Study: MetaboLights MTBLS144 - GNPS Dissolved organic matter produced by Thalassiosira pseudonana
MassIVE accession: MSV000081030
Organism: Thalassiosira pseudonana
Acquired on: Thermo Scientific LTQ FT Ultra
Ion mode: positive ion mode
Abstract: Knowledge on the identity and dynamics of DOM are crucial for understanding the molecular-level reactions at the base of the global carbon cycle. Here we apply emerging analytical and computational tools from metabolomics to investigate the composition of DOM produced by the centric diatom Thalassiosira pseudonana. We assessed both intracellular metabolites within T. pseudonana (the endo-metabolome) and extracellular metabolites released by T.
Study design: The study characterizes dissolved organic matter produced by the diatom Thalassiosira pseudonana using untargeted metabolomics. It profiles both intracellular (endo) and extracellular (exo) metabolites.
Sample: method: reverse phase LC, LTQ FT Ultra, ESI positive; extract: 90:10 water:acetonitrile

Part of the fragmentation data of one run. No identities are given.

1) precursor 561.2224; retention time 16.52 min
165.0460:20 181.0431:16 199.0573:45 209.0742:15 227.0558:27 271.0576:30 288.0557:15 299.0691:100 317.0389:86 409.0455:16 441.0975:16 449.2021:34 451.1062:89 452.1497:28 469.1577:88 470.0955:23 487.0614:63 488.0890:18 497.1194:25 515.1111:38 525.1733:49 526.1831:17

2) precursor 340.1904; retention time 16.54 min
107.0979:6 112.0375:100 135.0609:73 187.0700:7 204.0326:5 206.0092:23 246.0759:84 247.0497:4 281.0423:4 293.0403:18 297.9867:16 298.8533:16

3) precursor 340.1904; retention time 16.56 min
112.0092:100 135.0580:72 187.1658:7 206.0665:23 246.1423:89 247.0994:5 259.0977:4 276.9304:5 281.1659:5 292.9521:49 293.9374:13 297.8461:28 298.7728:33 310.7272:3

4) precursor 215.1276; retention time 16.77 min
83.0799:6 101.0848:19 111.0368:100 129.0416:94 147.0011:16 151.1243:3 172.8856:4 179.1086:17

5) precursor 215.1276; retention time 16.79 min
69.1012:9 83.1148:7 101.0727:18 111.0516:100 129.0346:99 146.9993:15 151.0964:4 160.9991:3 172.9436:5 179.0919:18

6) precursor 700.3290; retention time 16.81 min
243.1716:3 260.2121:16 278.1725:8 520.1103:12 538.0994:100

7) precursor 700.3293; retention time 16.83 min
260.2077:15 278.1368:7 520.1445:12 538.0763:100

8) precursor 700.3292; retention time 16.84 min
260.2210:19 261.0239:3 278.1902:8 520.1041:12 538.1038:100 539.1978:4

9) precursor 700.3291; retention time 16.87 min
260.2384:19 278.2300:9 520.0909:11 538.0775:100 539.2590:4

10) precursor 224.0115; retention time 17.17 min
149.0339:20 163.1504:8 167.1469:5 182.0978:22 182.9372:100 183.8443:3

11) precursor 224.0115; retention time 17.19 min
149.0144:29 163.1046:9 167.1651:9 177.1937:3 181.9441:12 182.9074:100 183.9401:4

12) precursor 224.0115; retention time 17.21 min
149.0116:67 150.0210:4 163.0846:15 164.0207:4 166.9424:12 177.0925:6 181.1081:3 182.0210:22 182.9740:100 183.8780:3 201.1039:3

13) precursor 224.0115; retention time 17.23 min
148.9894:73 150.0843:8 163.0675:10 163.8954:3 166.9170:18 168.0656:3 177.1404:6 181.9697:20 182.9434:100

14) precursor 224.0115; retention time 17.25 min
149.0319:92 149.9756:10 163.0909:12 164.0818:6 166.9489:18 174.0690:3 177.1132:6 182.0529:19 182.9163:100

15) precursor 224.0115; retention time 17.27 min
149.0385:100 149.9605:12 163.0489:8 164.0451:5 167.0100:15 177.1326:4 182.0049:14 182.8642:86

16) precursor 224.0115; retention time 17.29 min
148.9853:100 150.0457:10 163.1266:9 164.1879:3 167.0499:7 177.0875:3 181.9860:10 182.9413:62

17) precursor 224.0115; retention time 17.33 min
148.9737:100 150.0704:11 182.9977:12

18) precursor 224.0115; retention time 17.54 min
149.0043:100 150.0170:10 181.9826:5 182.9420:27

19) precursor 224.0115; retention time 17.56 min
149.0245:100 150.0517:10 163.0761:3 181.9984:6 182.9113:45

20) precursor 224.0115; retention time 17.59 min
149.0152:100 150.0000:14 163.0775:8 181.9062:6 182.9353:60

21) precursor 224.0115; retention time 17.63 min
149.0102:100 149.9543:11 163.0680:8 177.2163:4 181.9140:8 182.9390:82

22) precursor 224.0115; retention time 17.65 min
149.0331:100 149.9935:7 163.1904:10 181.9794:12 182.9458:73

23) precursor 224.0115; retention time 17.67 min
149.0163:100 150.0154:12 163.1234:8 181.9504:8 182.9443:75

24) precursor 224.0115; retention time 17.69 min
149.0601:100 149.9616:9 163.1270:8 164.2152:4 165.0355:3 182.0775:13 182.9064:96 193.1777:4

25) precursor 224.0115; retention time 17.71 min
149.0187:100 150.0310:11 163.1388:7 164.1657:4 181.9949:12 182.9488:88

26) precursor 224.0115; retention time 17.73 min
148.9911:96 150.0364:11 163.1563:7 163.9669:4 181.9317:13 182.9376:100

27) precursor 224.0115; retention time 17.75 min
149.0090:80 149.9956:9 163.1551:7 182.0089:17 182.8939:100 191.9040:3

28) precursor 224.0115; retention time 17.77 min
149.0229:88 150.0287:8 163.0520:4 164.1893:3 181.1868:4 181.9644:12 182.9456:100

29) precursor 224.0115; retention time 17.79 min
149.0163:78 150.0888:5 163.0931:5 182.0200:12 182.9523:100

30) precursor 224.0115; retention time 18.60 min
100.1106:6 148.9406:25 181.1109:5 181.9062:13 182.9460:100 183.7796:4 195.0278:3

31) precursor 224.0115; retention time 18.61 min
100.1141:10 148.9842:20 163.0970:4 181.9666:15 182.9139:100

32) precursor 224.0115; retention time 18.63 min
100.1263:10 149.0361:23 181.9412:19 182.8763:100

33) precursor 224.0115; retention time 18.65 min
149.0660:15 163.0317:7 177.2228:3 182.0410:19 182.9233:100

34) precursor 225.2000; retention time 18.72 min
83.0840:5 100.1251:100 143.0707:12 182.9724:15 183.9025:6

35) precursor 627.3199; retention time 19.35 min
221.0626:5 271.1383:4 277.0352:11 333.0795:100 350.9789:6 565.0595:74

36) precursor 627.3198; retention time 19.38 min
202.9353:4 220.9875:5 259.0613:3 271.1177:4 276.9951:12 333.0541:100 350.7464:8 565.0599:75

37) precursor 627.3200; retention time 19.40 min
202.9797:3 221.0146:5 271.1338:4 277.0465:11 333.0805:100 350.7330:7 565.0800:75

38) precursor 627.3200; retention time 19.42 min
202.9738:3 220.9838:4 259.0517:4 271.1137:5 276.9944:10 333.0557:100 547.1505:3 565.0424:75

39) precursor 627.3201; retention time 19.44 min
202.9931:4 221.0399:6 259.0100:3 271.1743:4 277.0492:11 333.1006:100 350.7218:8 565.0568:74

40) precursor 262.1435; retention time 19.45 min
146.0903:13 186.0805:3 202.0962:32 203.1175:16 206.0280:100 207.0423:12 219.1372:7 219.9387:6 221.0620:3 232.0687:14 246.1983:6

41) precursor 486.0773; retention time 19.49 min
334.6664:4 345.1048:5 364.7257:16 379.1841:3 399.0213:32 418.8925:7 423.1207:6 439.1105:10 440.0093:15 444.0915:4 444.7976:100

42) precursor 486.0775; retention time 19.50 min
173.0365:3 340.8904:4 365.0077:14 372.9276:4 398.8745:35 431.2902:4 438.7826:9 440.9428:4 444.2126:11 444.7585:100

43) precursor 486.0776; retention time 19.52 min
323.0617:5 340.7772:3 364.9312:22 398.2201:5 398.8662:44 403.7038:7 438.9781:11 440.0081:7 440.8660:4 443.4299:6 444.1204:11 444.8843:100

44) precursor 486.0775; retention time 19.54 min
274.0778:4 300.0498:4 333.2413:5 358.1190:7 364.9150:33 367.3853:4 398.3691:5 398.8959:100 406.9418:5 412.9030:6 419.1133:7 425.0989:5 425.7933:5 431.3319:5 438.9084:15 439.8074:8 440.3930:4 441.2159:5 445.1631:39 449.1546:8 456.8895:5 462.2869:6

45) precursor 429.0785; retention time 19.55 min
128.9368:21 182.9818:31 269.7721:11 299.0855:9 339.0487:100 340.0399:24 341.2749:13 344.7165:9 365.1081:11 365.8811:31 369.1455:21 374.3737:16 375.3499:17 381.9939:43 383.1190:44 387.0755:90 387.8297:91 388.9835:15 392.4138:18 393.1971:20 394.2886:12 399.0842:13

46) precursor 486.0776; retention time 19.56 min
364.8885:14 398.8497:31 444.6786:100

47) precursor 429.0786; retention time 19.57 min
128.9979:9 183.0628:22 261.8394:10 269.1418:9 269.9640:8 288.1872:8 317.1574:7 338.8429:100 339.9392:17 344.1237:16 347.0255:22 353.0788:8 355.0877:33 365.0747:13 381.8482:13 383.1586:21 384.0049:8 386.3735:7 387.1608:77 387.8781:92 389.9510:9 393.1246:24

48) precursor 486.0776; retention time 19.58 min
364.8861:15 398.9742:26 403.9734:3 425.9868:3 426.9757:5 438.8528:4 440.1002:5 443.4012:4 443.9884:9 444.7456:100

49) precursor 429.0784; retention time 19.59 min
183.1303:19 269.9513:7 274.9901:8 287.9105:12 292.1716:8 326.1796:7 328.3855:11 338.1059:8 338.9673:66 339.9568:18 349.1451:11 354.8587:7 360.9862:8 376.2414:7 382.8035:15 384.7752:15 385.8967:7 387.1785:100 387.8844:72 392.4418:10 393.1400:7 395.2918:8

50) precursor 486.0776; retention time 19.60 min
364.9542:11 398.9163:34 409.3325:6 426.9342:3 438.9894:9 439.8462:5 441.1493:4 444.6859:100

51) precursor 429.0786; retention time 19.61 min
165.0329:10 183.0166:42 273.1002:11 282.7417:16 287.1437:14 317.2289:13 339.0190:98 340.0572:27 340.6785:9 344.9571:13 347.0162:9 353.9862:10 354.9205:13 366.3714:8 381.9191:25 382.8204:34 386.7089:21 387.2932:100 387.9789:48 390.1121:19 393.1819:24 400.9785:10

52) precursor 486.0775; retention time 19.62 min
365.0298:13 384.9831:3 398.4827:5 399.0105:14 403.3895:4 405.0927:3 417.1547:5 438.9512:19 440.1647:4 440.7554:4 443.5024:5 444.7380:100 448.9843:3 449.6726:3 456.8048:4 459.2105:3

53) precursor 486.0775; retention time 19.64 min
271.2054:4 330.3802:5 344.9177:4 350.9150:4 364.9801:19 370.0952:5 371.0412:4 378.9052:5 391.1237:4 398.9366:24 405.0084:5 417.1260:8 427.0111:15 439.0423:26 440.0969:10 441.0289:4 443.0438:7 444.6678:100 445.2718:7 448.9927:9 456.6728:4 459.2932:6

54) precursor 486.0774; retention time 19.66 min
174.0496:13 260.2801:8 301.1771:11 365.0218:14 370.9947:9 372.0856:10 392.9454:11 399.0039:16 412.2865:10 417.1680:32 417.8985:10 425.3554:9 427.3792:15 428.8518:10 439.1247:84 440.0788:16 440.9502:11 443.0323:19 444.0140:11 444.7505:100 449.0913:10 450.0753:10

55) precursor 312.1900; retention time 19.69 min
209.0905:3 237.0927:100 238.0709:11 255.0272:18

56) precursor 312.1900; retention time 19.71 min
209.0625:3 237.0347:100 238.0692:13 255.0265:22

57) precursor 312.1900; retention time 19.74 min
209.1358:4 237.0162:100 238.0693:14 255.0387:21 256.0709:3

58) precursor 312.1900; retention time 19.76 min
209.0718:3 237.0727:100 238.0159:14 255.0387:22 256.0292:3

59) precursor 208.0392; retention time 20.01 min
127.0489:15 135.1410:3 145.0729:3 147.1763:5 151.0962:7 159.0788:3 161.0106:28 162.1077:5 162.9447:4 164.9183:4 165.9890:75 166.9276:100 174.8477:3 178.9864:9

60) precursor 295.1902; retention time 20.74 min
85.0175:4 139.0764:5 161.0776:6 175.0814:5 179.0016:4 193.1271:7 195.1428:5 203.0664:14 221.0613:100 239.0738:41 249.1275:10 259.1097:3 267.2100:4

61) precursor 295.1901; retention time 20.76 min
85.0302:3 139.0816:4 161.0588:5 175.1070:5 179.0573:3 193.1328:6 195.1960:4 203.0500:13 221.0079:100 239.0886:41 249.1183:10 267.0726:4

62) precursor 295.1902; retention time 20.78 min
139.1629:5 161.1325:5 175.1021:5 179.1251:4 193.0766:7 195.1035:5 203.0991:12 221.0622:100 239.0796:38 249.1127:10 267.1355:3

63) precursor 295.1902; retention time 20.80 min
85.0741:3 139.0918:6 161.0614:5 175.0863:5 179.0488:4 193.1269:6 195.1233:5 203.0578:12 221.0504:100 239.0967:42 249.1203:10 267.1266:3
